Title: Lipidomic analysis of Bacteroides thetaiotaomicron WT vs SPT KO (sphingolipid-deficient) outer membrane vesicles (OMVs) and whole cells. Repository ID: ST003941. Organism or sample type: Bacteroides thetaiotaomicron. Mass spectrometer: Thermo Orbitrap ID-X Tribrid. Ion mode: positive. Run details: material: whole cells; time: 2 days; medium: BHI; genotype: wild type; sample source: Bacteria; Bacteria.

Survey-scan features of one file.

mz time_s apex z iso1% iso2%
1383.425 495 1.2e5 2 147 -
1395.922 495 1.1e5 - - -
1049.682 495 8.9e4 - - -
1377.917 495 4.1e5 - - -
693.473 495 4.0e5 1 37 -
1373.942 495 2.8e5 - - -
1198.918 495 2.7e5 1 78 -
1049.182 495 2.7e5 - - -
704.445 495 2.0e5 - - -
706.451 495 1.7e5 - - -
736.934 495 1.5e5 - - -
1381.424 495 1.5e5 2 89 -
1032.704 495 1.4e5 2 142 -
1375.935 495 1.3e5 - - -
761.460 495 1.2e5 - - -
1043.697 495 9.0e4 - - -
710.462 495 8.3e4 - - -
590.481 495 3.4e5 1 36 -
723.935 495 3.1e5 - - -
697.955 495 2.1e5 2 82 -
699.490 495 1.2e5 - - -
1384.002 495 1.2e5 - - -
1063.157 495 1.2e5 - - -
1391.917 495 1.2e5 - - -
1066.667 495 1.1e5 - - -
718.949 495 1.1e5 2 63 -
739.943 495 1.0e5 2 97 -
695.960 495 9.9e4 - - -
317.215 495 9.3e4 - - -
548.437 495 8.8e4 - - -
708.482 495 7.4e4 - - -
562.517 496 2.1e5 - - -
765.434 496 1.7e5 1 43 -
776.443 496 1.4e5 - - -
742.500 496 1.3e5 - - -
838.413 496 2.6e5 - - -
581.454 496 2.2e5 1 46 -
1074.962 496 2.1e5 1 72 -
576.499 496 1.7e5 1 42 -
1107.881 496 1.4e5 - - -
777.936 496 9.7e4 - - -
847.416 496 8.2e4 - - -
875.389 496 6.8e4 - - -
626.216 496 6.6e4 - - -
1093.898 497 2.2e5 1 76 34
593.475 497 2.1e5 1 29 -
900.384 497 1.2e5 - - -
668.619 497 8.9e4 - - -
606.544 497 7.0e4 - - -
1176.935 497 3.1e5 1 74 -
607.945 497 2.9e5 1 30 -
734.533 497 2.2e5 1 49 -
1105.920 497 2.0e5 1 73 -
833.400 497 1.9e5 - - -
588.520 497 1.4e5 1 49 -
1033.862 497 1.4e5 1 98 -
787.416 497 1.4e5 - - -
636.922 497 1.3e5 2 79 -
584.562 497 1.2e5 - - -
1118.988 497 1.1e5 - - -
807.401 497 7.3e4 - - -
962.171 497 6.9e4 - - -
592.494 497 4.0e5 1 34 -
1063.852 497 2.2e5 1 59 -
611.420 497 1.8e5 1 33 -
1109.892 497 1.5e5 1 51 -
1220.900 497 1.5e5 1 64 -
948.787 497 1.3e5 1 63 -
839.417 497 1.1e5 - - -
950.678 497 8.6e4 2 116 -
979.655 497 7.7e4 2 114 -
571.505 498 2.9e5 1 44 -
597.404 498 2.8e5 1 41 -
736.513 498 1.9e5 1 46 -
939.687 498 1.8e5 2 122 -
598.504 498 1.5e5 1 41 -
1214.883 498 9.5e4 1 86 -
608.447 498 2.1e5 - - -
520.436 498 1.6e5 - - -
714.507 498 1.6e5 1 44 -
852.429 498 1.2e5 - - -
969.166 498 6.9e4 - - -
738.415 498 6.7e4 - - -
1059.878 499 3.2e5 1 59 25
663.462 499 1.1e5 - - -
1162.066 499 1.1e5 1 79 -
544.494 499 1.1e5 - - -
553.405 499 6.9e4 - - -
725.518 499 6.8e4 - - -
680.547 499 4.6e5 1 44 -
914.399 499 1.1e5 - - -
888.401 499 7.5e4 - - -
942.372 499 7.4e4 - - -
628.599 499 7.3e4 - - -
936.355 499 7.0e4 - - -
314.277 499 6.5e4 - - -
874.385 499 1.3e5 - - -
679.407 499 8.6e4 - - -
651.568 499 7.2e4 - - -
669.542 500 1.5e5 1 43 -
